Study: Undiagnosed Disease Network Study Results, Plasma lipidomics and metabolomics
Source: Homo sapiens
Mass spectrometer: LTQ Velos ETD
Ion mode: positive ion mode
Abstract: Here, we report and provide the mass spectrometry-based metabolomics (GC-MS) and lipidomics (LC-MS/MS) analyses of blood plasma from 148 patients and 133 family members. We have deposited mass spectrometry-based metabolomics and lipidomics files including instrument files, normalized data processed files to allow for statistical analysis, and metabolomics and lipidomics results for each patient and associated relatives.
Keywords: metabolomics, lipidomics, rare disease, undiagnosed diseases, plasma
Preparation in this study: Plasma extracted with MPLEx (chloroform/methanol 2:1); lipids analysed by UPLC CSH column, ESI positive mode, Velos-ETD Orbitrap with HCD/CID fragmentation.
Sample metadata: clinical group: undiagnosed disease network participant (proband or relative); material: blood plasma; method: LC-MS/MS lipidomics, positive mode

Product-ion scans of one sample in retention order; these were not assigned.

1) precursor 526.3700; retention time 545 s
peak_mz = [508.2994,507.3465,506.3182,185.9774,184.9679,183.9843];
h = [1.00,0.24,0.04,0.06,0.11,0.26];

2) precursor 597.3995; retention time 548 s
peak_mz = [565.3828,219.1739,163.1115];
h = [0.03,1.00,0.02];

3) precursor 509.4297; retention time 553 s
peak_mz = [491.4087,478.3671,449.3543,448.2715,357.3111,356.2679,155.0100,154.0983,123.0253];
h = [0.08,0.29,0.03,0.03,0.04,1.00,0.02,0.25,0.03];

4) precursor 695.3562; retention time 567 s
peak_mz = [678.2021,677.5389,676.9004,659.0577,637.3796,635.3718,632.4458,621.3320,613.1585,610.3598,579.3336,575.4726,552.0911,471.1567,453.1379,413.3589,311.3062,184.0319];
h = [0.08,0.13,0.12,0.07,1.00,0.17,0.06,0.07,0.06,0.09,0.10,0.10,0.07,0.07,0.06,0.06,0.08,0.06];

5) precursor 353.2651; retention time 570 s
peak_mz = [336.2495,335.3974,311.2879,308.2093,280.3185,261.2999,240.0575,230.2461,221.0887,219.1366,213.1464,183.1514,180.8745,173.1227,172.1685,151.1607,146.1344,109.0884];
h = [0.51,1.00,0.11,0.19,0.09,0.13,0.16,0.10,0.11,0.25,0.20,0.18,0.12,0.15,0.39,0.18,0.08,0.14];

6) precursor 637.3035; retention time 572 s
peak_mz = [619.4229,581.1701,552.2935,525.0707,469.1027,413.0063,393.0126,356.2621,336.9322,200.1500,184.0251];
h = [0.05,1.00,0.02,0.08,0.04,0.03,0.17,0.03,0.06,0.05,0.07];

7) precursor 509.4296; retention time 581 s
peak_mz = [491.1905,478.2816,451.1969,449.0579,357.2247,356.2067,241.1273,239.9880,180.9290,154.0630,123.0783];
h = [0.08,0.26,0.02,0.03,0.03,1.00,0.02,0.09,0.06,0.29,0.03];

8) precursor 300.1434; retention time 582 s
peak_mz = [283.1761,282.2463,268.2870,264.8372,258.1474,254.2621,244.1973,242.0502,241.2204,240.1355,207.1710,199.1786,196.9342,152.8270,134.0999,113.0778];
h = [1.00,0.28,0.03,0.04,0.16,0.04,0.04,0.12,0.05,0.06,0.03,0.05,0.04,0.03,0.03,0.05];

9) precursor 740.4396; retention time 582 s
peak_mz = [682.0020,680.4226,675.6325,624.5131,620.4993,607.9627,563.0488,447.1682,426.7843,369.1815,294.3197,249.8409,184.0731,93.0291];
h = [0.02,0.05,0.03,0.02,0.05,0.02,0.03,0.04,0.03,0.16,0.02,0.03,1.00,0.02];

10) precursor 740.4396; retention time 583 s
peak_mz = [723.4565,722.5225,683.3497,682.2507,681.4286,680.3049,659.4404,658.3594,655.5048,653.2233,651.7107,642.4775,641.4860,620.5364,597.3270,447.2264,369.1929,184.0597];
h = [0.07,0.05,0.03,0.03,0.04,0.08,0.02,0.03,0.07,1.00,0.04,0.03,0.03,0.07,0.03,0.03,0.26,0.15];

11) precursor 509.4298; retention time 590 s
peak_mz = [491.3803,478.3791,449.1832,356.2165,154.0352,123.0732];
h = [0.06,0.28,0.02,1.00,0.27,0.03];

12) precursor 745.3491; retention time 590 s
peak_mz = [687.2922,686.4542,631.2324,568.2766,562.4110,561.4039,401.1036,394.9833,389.6843,373.8386,373.7022,325.2798,295.3199,287.3262,184.0731,164.9201,148.8950,133.0862];
h = [0.11,0.05,0.10,0.03,0.08,0.09,0.02,0.02,0.03,0.03,0.03,0.03,0.03,0.03,1.00,0.08,0.03,0.05];

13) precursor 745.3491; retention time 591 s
peak_mz = [728.5182,727.5126,726.7608,709.1124,688.3985,687.2473,686.4655,685.3589,663.2473,660.1055,629.1520,625.4306,609.2029,506.1367,496.3365,463.2236,357.4012,184.0339];
h = [0.31,0.32,0.18,0.03,0.06,1.00,0.42,0.32,0.10,0.17,0.07,0.10,0.04,0.03,0.04,0.03,0.06,0.30];

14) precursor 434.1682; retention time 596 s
peak_mz = [416.9966,385.1070,237.0775];
h = [0.21,1.00,0.36];

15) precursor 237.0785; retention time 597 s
peak_mz = [222.9738,195.8858,195.0414,191.1416,177.1368,164.0701,163.1559,160.1526,139.9195,137.1289,135.0816,123.1460,121.9859,119.0659,108.0984,105.0219,104.0778,73.0902];
h = [0.10,0.12,0.08,0.10,0.11,0.07,0.08,0.13,0.06,0.11,0.08,0.08,0.15,0.07,0.14,0.32,1.00,0.08];

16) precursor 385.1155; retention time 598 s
peak_mz = [385.1170,299.0612,297.0456,281.0508,237.0791,181.0709,163.0603,149.0447,147.0655];
h = [0.03,0.12,0.03,0.26,0.05,0.12,1.00,0.09,0.03];

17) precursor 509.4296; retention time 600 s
peak_mz = [491.3278,478.3588,449.3295,357.2475,356.2581,167.9082,154.1010,123.0487];
h = [0.07,0.25,0.06,0.03,1.00,0.03,0.27,0.03];

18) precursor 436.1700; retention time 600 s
peak_mz = [387.1181,370.1855,355.7998,328.9279,328.8745,291.9417,283.0513,240.8560,239.0756,238.0799,237.0791,191.9303,187.9924,165.0570,163.0604,145.8871,130.9258,116.0819];
h = [0.04,0.02,0.02,0.03,0.03,0.02,0.02,0.02,1.00,0.26,0.78,0.02,0.02,0.09,0.15,0.02,0.02,0.02];

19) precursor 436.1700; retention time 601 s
peak_mz = [419.0950,418.4813,417.2374,387.0792,386.1894,239.0673,238.2023,237.1070];
h = [0.21,0.12,0.05,1.00,0.07,0.18,0.06,0.09];

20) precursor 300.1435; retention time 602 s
peak_mz = [283.2824,282.2628,272.0146,271.3039,254.0949,240.1406,237.0276,227.2660,223.9071,214.9233,210.0286,203.8843,194.2491,173.1995,160.0294,147.0323];
h = [1.00,0.51,0.11,0.05,0.12,0.34,0.09,0.09,0.35,0.15,0.14,0.17,0.19,0.05,0.09,0.10];

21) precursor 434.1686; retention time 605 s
peak_mz = [417.1395,416.4189,415.3614,385.0469,383.9772,237.0288];
h = [0.20,0.08,0.05,1.00,0.03,0.36];

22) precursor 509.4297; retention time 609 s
peak_mz = [491.3730,478.3673,449.3213,357.2820,356.2289,154.0512,123.1120];
h = [0.08,0.29,0.04,0.05,1.00,0.28,0.02];

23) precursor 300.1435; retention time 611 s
peak_mz = [283.1765,282.1742,272.0455,268.1296,264.2974,260.2928,257.2094,245.2821,242.1554,234.2693,232.0341,200.0472,199.0127,166.9168,118.0049,116.1067,106.0144,79.9297];
h = [0.96,1.00,0.28,0.12,0.22,0.13,0.16,0.65,0.24,0.13,0.16,0.37,0.18,0.18,0.10,0.08,0.30,0.08];

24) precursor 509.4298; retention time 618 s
peak_mz = [491.3787,478.4175,357.3476,356.2074,154.0592,123.1396];
h = [0.07,0.27,0.03,1.00,0.32,0.03];

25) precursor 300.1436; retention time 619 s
peak_mz = [284.1519,283.2370,282.3509,280.1214,258.8596,257.2185,251.1689,246.1175,243.2306,242.1131,214.1981,197.7718,183.0829,166.1288,143.0435,140.0932,106.1348,103.0281];
h = [0.10,1.00,0.16,0.05,0.10,0.17,0.24,0.05,0.04,0.11,0.06,0.04,0.17,0.06,0.05,0.08,0.13,0.06];

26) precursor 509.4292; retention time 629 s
peak_mz = [491.2744,479.3199,478.3089,477.3302,449.1672,357.2462,356.1749,154.0030];
h = [0.16,0.02,0.26,0.03,0.03,0.03,1.00,0.29];

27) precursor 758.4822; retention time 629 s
peak_mz = [700.9288,699.9193,699.4210,643.1730,636.9389,618.4052,575.4273,505.2341,465.0567,407.2521,385.2697,374.2024,344.7728,341.0176,197.8219,184.0731,164.9206,120.9659];
h = [0.08,0.22,0.08,0.05,0.06,0.07,0.44,0.19,0.06,0.10,0.08,0.10,0.06,0.07,0.05,1.00,0.23,0.15];

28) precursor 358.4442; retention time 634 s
peak_mz = [358.8876,358.7849,358.7437,358.7255,358.7043,358.6823,358.6644,358.3763,358.3546,358.3366,358.2865,358.2312,358.2126,358.1888,358.1491,358.1081,358.0266,357.4393];
h = [0.01,0.01,0.01,0.01,0.01,0.02,0.01,0.02,0.03,0.02,0.08,0.02,0.01,0.03,0.02,0.01,0.01,1.00];

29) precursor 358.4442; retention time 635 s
peak_mz = [341.2875,340.1883,330.1591,323.1208,317.2560,313.3073,302.1614,296.1274,289.3149,272.8511,271.2541,247.1878,242.7586,186.1692,177.0228,154.0694,123.1587,98.0796];
h = [1.00,0.57,0.14,0.13,0.14,0.44,0.39,0.26,0.24,0.22,0.17,0.15,0.20,0.12,0.33,0.15,0.12,0.21];

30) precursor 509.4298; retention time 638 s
peak_mz = [492.3629,491.4005,479.4335,478.4031,449.3734,357.3370,356.3021,154.0873,123.0312];
h = [0.02,0.06,0.04,0.22,0.03,0.03,1.00,0.30,0.02];

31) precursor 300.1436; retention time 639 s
peak_mz = [290.9793,283.2118,268.2189,257.1683,256.1783,229.0538,199.1573,193.0443,172.1592,168.0355,142.1589,133.1387,106.0240,105.0115,102.0579];
h = [0.14,1.00,0.23,0.22,0.09,0.10,0.16,0.43,0.15,0.06,0.19,0.12,0.06,0.12,0.04];

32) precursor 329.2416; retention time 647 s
peak_mz = [312.2812,311.2601,273.2186,269.2781,268.2160,256.2213,253.2494,251.0984,242.1689,231.1004,215.0557,187.0021,186.0156,185.1760,148.0142,147.1798,145.1639,132.8726];
h = [0.22,0.74,0.20,0.35,1.00,0.09,0.30,0.10,0.11,0.07,0.09,0.18,0.07,0.05,0.04,0.04,0.06,0.06];

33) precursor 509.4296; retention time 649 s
peak_mz = [491.2288,478.2963,449.2921,357.2127,356.1918,154.0557,123.0420];
h = [0.04,0.29,0.03,0.06,1.00,0.25,0.03];

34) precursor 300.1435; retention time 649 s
peak_mz = [283.2711,282.0879,272.3402,266.1943,265.1936,258.9839,253.1352,243.0103,242.1540,240.0893,224.2118,208.2444,199.1739,172.0019,160.0427,144.1605,113.1205,85.1132];
h = [0.70,1.00,0.07,0.07,0.09,0.07,0.08,0.19,0.21,0.11,0.22,0.08,0.08,0.06,0.10,0.08,0.09,0.10];

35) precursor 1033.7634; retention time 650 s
peak_mz = [997.6936,783.3768,753.3450,685.4623,655.2729,633.9656,593.0226,513.5104,509.8847,412.4717,355.3174,309.3171,274.1745,239.9786];
h = [1.00,0.06,0.07,0.27,0.05,0.07,0.06,0.06,0.06,0.06,0.06,0.06,0.05,0.06];

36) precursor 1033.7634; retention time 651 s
peak_mz = [1015.5951,1003.3613,998.7411,997.7301,989.5591,975.5286,974.3763,972.9891,953.8857,951.5185,949.7596,948.9578,948.1238,917.2963,893.4955,749.3369,685.5744,683.5385];
h = [0.06,0.06,0.11,1.00,0.07,0.20,0.04,0.07,0.03,0.19,0.04,0.08,0.09,0.04,0.03,0.04,0.07,0.04];

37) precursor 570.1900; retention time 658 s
peak_mz = [553.4354,552.5027,520.9774,505.0362,477.2862,373.0665,372.0779,371.0879,357.0967];
h = [0.07,0.05,1.00,0.03,0.02,0.31,0.06,0.17,0.02];

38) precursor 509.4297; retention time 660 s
peak_mz = [491.3094,479.3328,478.2924,357.2479,356.1886,154.0251,123.0461];
h = [0.05,0.03,0.25,0.04,1.00,0.25,0.02];

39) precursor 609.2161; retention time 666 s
peak_mz = [592.3627,591.3027,573.5990,572.8322,551.2170,549.2930,534.9046,532.1039,529.5059,524.7320,503.1768,493.3867,485.0829,449.2353,424.8989,421.3362,301.1057,266.2620];
h = [0.32,1.00,0.06,0.09,0.21,0.14,0.05,0.06,0.06,0.07,0.06,0.06,0.07,0.10,0.05,0.06,0.08,0.05];

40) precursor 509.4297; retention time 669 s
peak_mz = [491.2857,478.3431,451.1435,449.3174,357.3142,356.2626,154.0471];
h = [0.05,0.27,0.03,0.03,0.02,1.00,0.31];

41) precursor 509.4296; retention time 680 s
peak_mz = [491.3366,478.3181,357.2272,356.1849,154.0125,123.0045];
h = [0.02,0.30,0.05,1.00,0.32,0.03];

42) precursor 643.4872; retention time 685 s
peak_mz = [628.3414,625.4374,621.9277,537.9953,461.7648,460.4060,343.2200,341.2061,339.1895,329.2526,324.8314,298.7621,237.7435,224.0072,215.1275,103.9631,100.1104,100.0281];
h = [0.06,0.09,0.06,0.07,0.09,0.10,0.10,1.00,0.20,0.08,0.07,0.07,0.07,0.06,0.13,0.07,0.07,0.06];

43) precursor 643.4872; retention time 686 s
peak_mz = [626.3527,625.3286,624.5146,616.8340,613.3200,585.3941,584.3481,583.1824,569.0223,561.1993,475.4004,429.3161,342.1362,341.1892,339.1049,284.9109,283.1775,214.9708];
h = [0.50,0.67,0.13,0.13,0.26,0.24,0.54,0.41,0.13,0.36,0.15,0.24,0.15,1.00,0.40,0.14,0.12,0.16];

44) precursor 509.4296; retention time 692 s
peak_mz = [491.2885,479.2709,478.3505,357.2446,356.2285,154.0327,123.0767];
h = [0.04,0.02,0.32,0.02,1.00,0.26,0.04];

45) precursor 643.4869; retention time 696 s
peak_mz = [596.3915,569.7375,341.2091,339.1885,323.7048,321.3513,301.8898,234.1674,215.1256,212.1095,191.9921,184.0728,145.1320];
h = [0.41,0.45,0.62,1.00,0.45,0.44,0.47,0.44,0.97,0.44,0.42,0.70,0.46];

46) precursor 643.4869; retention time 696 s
peak_mz = [635.4504,634.1577,628.3048,626.3665,625.2876,607.1996,599.3597,585.3052,582.9084,561.2103,553.0063,527.3461,476.3481,429.2893,341.2301,339.2736,315.3482,184.1097];
h = [0.26,0.47,0.23,1.00,0.55,0.23,0.26,0.52,0.30,0.88,0.21,0.25,0.19,0.20,0.18,0.40,0.20,0.25];

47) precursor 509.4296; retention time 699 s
peak_mz = [491.4933,478.3675,449.2825,357.2665,356.2952,154.1120,123.1482];
h = [0.06,0.31,0.02,0.06,1.00,0.32,0.03];

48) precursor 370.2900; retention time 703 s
peak_mz = [352.3966,339.2478,322.3018,311.2861,288.2860,285.2316,233.2212,227.1998,216.9429,203.1812,199.0984,161.0823,154.1005,149.1727,135.0386,123.0278,95.1000,81.1066];
h = [0.04,0.07,0.03,0.08,0.03,0.03,0.06,0.03,0.18,0.02,0.21,0.03,0.38,0.03,0.05,1.00,0.03,0.07];

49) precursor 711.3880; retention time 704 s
peak_mz = [658.8287,653.4766,653.3240,646.4624,626.4204,625.4157,572.1879,339.1708,259.8951,257.9126,254.0025,107.0950];
h = [0.05,0.08,0.15,0.04,1.00,0.16,0.04,0.04,0.04,0.04,0.04,0.04];

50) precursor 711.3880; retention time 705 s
peak_mz = [693.4653,692.3483,675.2683,672.3378,654.1243,653.3527,652.4310,651.0203,628.4742,626.4268,625.4378,595.2009,539.2355,505.1375,459.2422,457.2509,455.2786,454.3104];
h = [0.05,0.06,0.02,0.03,0.08,1.00,0.05,0.15,0.03,0.76,0.40,0.05,0.03,0.03,0.03,0.04,0.03,0.06];

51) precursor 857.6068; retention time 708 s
peak_mz = [839.5808,825.5981,823.9265,821.3294,801.3063,800.2904,799.2828,797.4883,775.3043,772.3831,741.3367,727.7277,701.3136,681.3035,677.1921,541.3022,522.2692,459.5251];
h = [0.50,0.15,0.17,0.21,0.23,0.22,1.00,0.67,0.17,0.49,0.33,0.16,0.13,0.28,0.11,0.15,0.11,0.12];

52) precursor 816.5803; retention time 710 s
peak_mz = [799.4283,797.8610,687.3094,669.3195,651.3788,559.3759,557.2717,541.3359,455.2595,429.2264,327.2473,215.0651];
h = [1.00,0.03,0.16,0.29,0.07,0.05,0.34,0.57,0.02,0.07,0.31,0.02];

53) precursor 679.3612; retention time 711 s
peak_mz = [663.2125,662.4213,661.4693,644.5254,637.1741,622.4928,621.3417,620.3735,619.4258,595.1150,594.1437,585.5234,544.3409,514.8777,507.4011,500.4706,447.6609,262.2765];
h = [0.06,0.41,0.19,0.04,0.03,0.10,1.00,0.48,0.83,0.05,0.10,0.04,0.04,0.05,0.05,0.04,0.03,0.07];

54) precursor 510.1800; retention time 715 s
peak_mz = [454.1240,453.1195,313.0963,279.1133,239.0756,238.0797,237.0791,224.0551,223.0514,154.1588];
h = [0.05,0.07,0.03,0.03,0.78,0.34,1.00,0.04,0.13,0.03];

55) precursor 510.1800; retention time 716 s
peak_mz = [461.0422,460.1582,454.0117,453.0316,356.2201,312.9861,238.9865,237.9847,237.0006];
h = [1.00,0.05,0.03,0.05,0.03,0.02,0.15,0.06,0.16];

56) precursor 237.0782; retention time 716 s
peak_mz = [225.0136,222.9394,219.1592,218.1456,201.8902,195.2339,191.1141,180.0655,178.1091,177.0164,172.0535,165.2012,160.1047,159.1326,125.1066,111.0629,109.1080,104.0555];
h = [0.26,0.06,0.55,0.05,0.04,0.05,0.05,0.25,0.06,0.07,0.04,0.13,0.07,0.15,0.06,0.07,0.05,1.00];

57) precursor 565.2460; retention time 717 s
peak_mz = [509.1502,453.1551,335.1697,279.1246,271.2971,241.2025,215.1510];
h = [1.00,0.07,0.22,0.08,0.12,0.06,0.05];

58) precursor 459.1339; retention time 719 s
peak_mz = [355.0695,299.0611,285.0096,281.0509,266.9988,239.0947,237.0792,221.0842,181.0708,163.0603,149.0447];
h = [0.10,0.03,0.03,0.07,0.03,0.03,1.00,0.12,0.03,0.19,0.04];

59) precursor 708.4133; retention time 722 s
peak_mz = [691.0009,689.5016,672.2725,659.3155,649.5809,626.5408,625.4401,623.3986,622.5533,621.2688,584.6123,565.3450,525.3848,417.3771];
h = [0.05,0.03,0.04,0.03,0.03,0.05,0.02,0.33,0.03,1.00,0.04,0.03,0.02,0.03];

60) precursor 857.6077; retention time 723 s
peak_mz = [839.4653,825.3831,819.2941,812.4633,804.2048,799.4155,798.5346,775.3137,772.2050,758.2672,741.2668,740.5343,739.3619,737.4402,683.3969,673.5223,541.5281,503.1869];
h = [0.25,0.12,0.25,0.13,0.16,1.00,0.28,0.23,0.17,0.14,0.28,0.12,0.16,0.18,0.13,0.14,0.13,0.48];

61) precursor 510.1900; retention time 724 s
peak_mz = [461.1319,239.0757,238.0795,237.0794,154.1593];
h = [0.05,0.68,0.30,1.00,0.07];

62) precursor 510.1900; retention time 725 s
peak_mz = [479.4808,478.4790,461.0853,357.3771,356.2911,239.0959,238.0710,237.0901,154.0833];
h = [0.02,0.05,1.00,0.04,0.20,0.13,0.05,0.15,0.05];

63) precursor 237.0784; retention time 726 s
peak_mz = [220.2665,219.1636,209.1223,194.9503,179.1604,176.8787,172.8627,160.0413,159.0813,153.0646,140.0488,129.0939,122.1078,113.0238,105.1274,104.0687,83.0387];
h = [0.11,0.42,0.02,0.10,0.12,0.16,0.03,0.03,0.14,0.15,0.17,0.04,0.21,0.07,0.23,1.00,0.02];

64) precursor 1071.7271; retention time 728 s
peak_mz = [1054.3965,1053.6454,1041.7776,1035.5408,1028.4497,1027.3279,1013.5542,1011.6972,989.1205,987.1076,986.2894,956.4800,955.4153,931.2883,771.4524,755.6530,670.7073,541.3716];
h = [0.32,0.18,0.24,0.57,0.20,0.28,1.00,0.34,0.31,0.41,0.71,0.20,0.34,0.26,0.37,0.44,0.30,0.37];

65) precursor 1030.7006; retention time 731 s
peak_mz = [1013.4738,901.4533,883.4559,865.4200,773.5750,771.4355,770.7791,755.4656,753.3494,669.3527,651.3694,643.3416,559.3499,557.3114,541.3434,429.2188,327.2432];
h = [0.46,0.07,0.49,0.24,0.07,0.54,0.06,1.00,0.06,0.11,0.03,0.18,0.03,0.26,0.70,0.19,0.34];

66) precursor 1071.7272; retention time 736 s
peak_mz = [1053.8944,1030.3148,1029.1433,1021.3405,1014.4978,1013.4172,1012.4987,1011.2380,1010.4042,989.2166,987.2935,986.4251,985.4110,956.1246,947.3314,935.6436,883.5381,693.3040];
h = [0.52,0.15,0.15,0.44,0.19,0.56,0.33,0.26,0.19,0.16,0.24,1.00,0.23,0.62,0.24,0.24,0.28,0.17];

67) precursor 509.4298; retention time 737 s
peak_mz = [492.4370,491.4141,479.5103,478.3149,460.0853,452.9971,357.2597,356.2166,154.0511,123.0583];
h = [0.02,0.03,0.03,0.29,0.14,0.04,0.04,1.00,0.29,0.02];

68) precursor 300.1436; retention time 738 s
peak_mz = [283.0327,268.0386,257.0906,254.2480,243.1853,242.1327,241.0056,239.9542,231.1058,216.2544,199.1039,184.9333,180.0937,154.9417,142.9546,96.0514];
h = [1.00,0.36,0.55,0.66,0.15,0.44,0.63,0.23,0.13,0.18,0.25,0.32,0.15,0.33,0.41,0.09];

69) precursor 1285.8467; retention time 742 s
peak_mz = [1270.5282,1229.8158,1228.3562,1227.7241,1209.2881,1200.8397,1199.7676,1100.4735,1079.5322,985.3269,969.5110,755.3951,727.2544,687.6467,685.4553,683.3112,682.3724,625.3074];
h = [0.16,0.18,0.22,1.00,0.16,0.15,0.73,0.17,0.26,0.26,0.26,0.18,0.20,0.14,0.13,0.50,0.13,0.35];

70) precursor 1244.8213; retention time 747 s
peak_mz = [1227.7771,1097.5933,1079.5077,987.6547,985.3920,969.5302,967.5020,883.5588,865.5054,857.4996,771.3247,755.4143,753.3745,643.2796,557.2274,541.3033,429.2056,327.1707];
h = [0.14,0.38,0.22,0.06,0.44,1.00,0.07,0.19,0.10,0.20,0.37,0.90,0.07,0.26,0.14,0.47,0.22,0.25];

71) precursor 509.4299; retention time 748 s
peak_mz = [492.1986,491.0071,478.4001,460.0848,449.2407,357.3329,356.2293,338.3274,154.0576,123.0986];
h = [0.02,0.04,0.30,0.07,0.04,0.05,1.00,0.02,0.28,0.03];

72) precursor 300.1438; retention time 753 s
peak_mz = [283.3326,254.2430,243.1483,218.8298,216.8460,215.1321,214.2458,200.2538,199.1799,182.0795,132.0448,109.0618,106.1131,100.0650,97.1010];
h = [1.00,0.03,0.04,0.03,0.03,0.16,0.03,0.03,0.03,0.03,0.06,0.14,0.05,0.04,0.05];

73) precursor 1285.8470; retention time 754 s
peak_mz = [1256.0511,1234.9220,1228.3975,1227.4819,1226.3698,1225.2272,1204.6915,1200.4669,1169.8674,1167.9913,1143.9524,1127.6686,1097.8096,799.3773,683.3439,647.9694,625.3383,388.1657];
h = [0.31,0.20,0.36,1.00,0.37,0.66,0.31,0.64,0.19,0.37,0.25,0.20,0.38,0.30,0.67,0.18,0.25,0.20];

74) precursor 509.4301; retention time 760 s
peak_mz = [492.3019,491.3953,479.2873,478.3080,460.0293,357.1794,356.1747,154.0096,123.0098];
h = [0.03,0.03,0.04,0.30,0.04,0.04,1.00,0.30,0.03];
